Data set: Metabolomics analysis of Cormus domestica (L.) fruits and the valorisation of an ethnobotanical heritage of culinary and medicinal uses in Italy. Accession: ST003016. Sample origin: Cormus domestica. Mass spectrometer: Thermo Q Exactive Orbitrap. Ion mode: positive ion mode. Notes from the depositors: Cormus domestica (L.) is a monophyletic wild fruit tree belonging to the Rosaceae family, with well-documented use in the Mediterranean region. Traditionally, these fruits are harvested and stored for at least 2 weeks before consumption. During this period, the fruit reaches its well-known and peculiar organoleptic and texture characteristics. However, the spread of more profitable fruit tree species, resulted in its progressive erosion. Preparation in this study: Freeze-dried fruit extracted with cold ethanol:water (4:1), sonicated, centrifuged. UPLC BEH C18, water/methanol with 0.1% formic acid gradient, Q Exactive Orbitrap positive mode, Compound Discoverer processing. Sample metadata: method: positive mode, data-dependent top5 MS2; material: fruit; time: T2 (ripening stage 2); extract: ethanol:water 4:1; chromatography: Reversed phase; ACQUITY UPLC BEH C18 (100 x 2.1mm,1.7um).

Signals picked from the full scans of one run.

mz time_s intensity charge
487.215 357 1.2e6 -
472.848 357 1.2e6 -
468.244 357 1.0e6 -
191.104 357 9.8e5 -
311.183 357 9.0e5 -
262.201 357 8.9e5 -
135.080 357 8.0e5 -
329.157 358 7.6e6 1
172.206 358 5.4e6 1
111.117 358 4.3e6 -
393.143 358 1.0e6 -
352.233 358 8.9e5 -
307.151 358 8.5e5 -
129.127 359 4.0e6 -
309.191 359 1.7e6 -
309.167 359 1.6e6 -
161.096 359 1.5e6 -
147.138 359 1.4e6 -
297.131 359 1.3e6 -
529.262 359 1.1e6 -
179.107 359 9.3e5 -
261.110 359 8.1e5 -
347.147 359 7.9e5 -
281.172 359 4.1e6 1
463.215 359 2.2e6 1
393.188 359 8.3e5 -
577.225 360 8.9e5 -
167.070 360 7.4e5 -
353.157 361 4.4e6 -
193.131 361 3.1e6 -
242.284 361 3.0e6 -
595.165 361 2.3e6 1
443.225 361 1.8e6 -
617.147 361 1.7e6 -
213.159 361 1.2e6 -
449.107 361 9.6e5 -
346.222 361 8.4e5 -
348.201 361 7.4e5 -
376.232 361 7.0e5 -
323.146 362 3.2e6 -
489.230 362 1.6e6 -
275.049 362 1.2e6 -
279.549 362 8.9e5 -
415.194 362 8.4e5 -
469.204 362 6.9e5 -
317.065 363 5.8e6 1
397.183 363 4.8e6 1
340.259 363 3.4e6 -
481.168 363 3.1e6 1
441.173 363 1.1e6 -
345.152 364 6.8e6 1
340.196 364 3.1e6 -
427.788 364 2.1e6 -
143.107 364 1.8e6 -
810.606 364 1.7e6 -
832.588 364 1.3e6 -
227.128 364 3.9e6 -
355.173 364 3.3e6 -
429.173 364 2.6e6 -
231.113 364 1.9e6 -
353.193 364 1.3e6 -
153.127 365 5.3e6 1
397.219 365 2.6e6 -
213.185 365 1.2e6 -
343.173 365 1.0e6 -
421.105 365 7.2e5 -
350.217 365 7.1e5 -
339.178 365 6.8e5 -
306.191 365 6.7e5 -
181.122 366 7.0e6 1
329.157 366 6.6e6 1
639.356 366 6.5e6 1
171.138 366 5.8e6 1
393.143 366 4.8e6 1
260.185 366 4.1e6 -
127.112 366 3.8e6 -
347.146 366 2.9e6 -
177.088 366 2.6e6 -
482.259 366 2.2e6 -
328.164 366 2.0e6 -
417.109 366 1.8e6 -
409.115 366 1.7e6 -
354.248 366 1.7e6 -
377.166 366 1.3e6 -
231.159 366 1.2e6 -
189.148 366 9.4e5 -
419.106 366 9.3e5 -
486.157 366 8.4e5 -
411.116 366 7.6e5 -
352.233 366 7.4e5 -
399.161 366 7.2e5 -
487.194 367 4.7e6 -
115.075 367 3.2e6 -
97.065 367 2.2e6 -
381.188 367 2.0e6 1
137.096 367 1.8e6 -
553.262 367 1.2e6 -
332.065 367 9.8e5 2
233.115 367 8.2e5 -
399.199 368 3.8e6 1
115.039 368 2.7e6 -
481.159 368 2.1e6 -
403.194 368 1.5e6 -
295.102 368 1.3e6 -
435.163 368 8.5e5 -
453.117 368 8.0e5 -
253.104 368 6.9e6 1
401.214 368 4.7e6 1
276.180 368 2.0e6 -
248.149 368 1.4e6 -
137.132 369 1.7e6 -
529.390 369 1.6e6 2
369.188 369 1.3e6 -
193.119 369 1.2e6 -
518.399 369 1.1e6 -
357.188 370 5.4e6 1
162.991 370 1.3e6 -
311.183 370 1.0e6 -
385.183 370 8.8e5 -
540.380 370 8.3e5 -
325.162 371 2.3e6 1
453.209 371 8.0e5 -
129.091 372 2.4e6 -
201.185 372 1.3e6 -
387.199 372 1.2e6 -
219.195 372 9.6e5 -
329.193 372 7.9e5 -
205.083 372 7.9e5 -
403.230 372 6.2e6 1
195.138 372 5.5e6 1
493.134 372 3.6e6 1
213.148 372 3.4e6 1
253.141 372 3.4e6 1
258.206 372 3.2e6 1
230.175 372 2.6e6 -
381.248 372 2.4e6 -
267.120 372 2.3e6 -
397.219 372 1.9e6 -
393.188 372 1.3e6 -
177.164 372 1.1e6 -
213.185 372 1.1e6 -
257.136 373 5.1e6 -
311.146 373 5.0e6 1
515.115 373 1.5e6 -
140.068 373 1.2e6 -
334.222 373 1.2e6 -
235.154 373 1.2e6 -
257.172 373 9.7e5 -
252.180 373 9.7e5 -
145.086 373 9.2e5 -
280.212 373 8.6e5 -
373.183 373 7.5e5 -
318.191 373 6.7e5 -
211.094 374 7.3e6 1
173.985 374 3.2e6 -
191.143 374 2.5e6 1
323.146 374 2.0e6 -
283.188 374 2.0e6 -
217.143 374 2.0e6 -
279.157 374 1.8e6 -
143.034 374 1.6e6 -
203.127 374 1.2e6 -
269.136 374 9.9e5 -
295.188 374 8.9e5 -
189.112 374 6.8e5 -
206.138 374 6.8e5 -
463.325 375 7.3e6 1
140.952 375 5.2e6 -
401.214 375 4.4e6 1
441.343 375 3.8e6 -
229.141 375 2.0e6 -
287.146 375 1.9e6 -
211.131 375 1.5e6 -
90.977 375 1.0e6 -
243.159 375 8.2e5 -
427.194 375 6.9e5 -
125.986 376 1.9e6 -
337.162 376 1.4e6 -
288.989 376 1.2e6 -
449.107 376 8.3e5 -
207.159 376 7.9e5 -
135.117 377 4.8e6 -
350.217 377 3.8e6 1
249.109 377 2.9e6 -
371.146 377 2.3e6 -
251.125 377 2.3e6 -
495.183 377 1.7e6 -
227.128 377 1.6e6 -
378.248 377 1.3e6 -
333.191 377 1.3e6 -
163.039 377 7.6e5 -
249.146 377 7.5e5 -
359.170 377 7.3e5 -
471.089 377 6.8e5 -
396.801 377 5.5e6 2
487.214 377 3.7e6 -
407.792 377 3.1e6 -
417.173 377 3.1e6 -
171.138 377 3.1e6 -
395.191 377 1.5e6 -
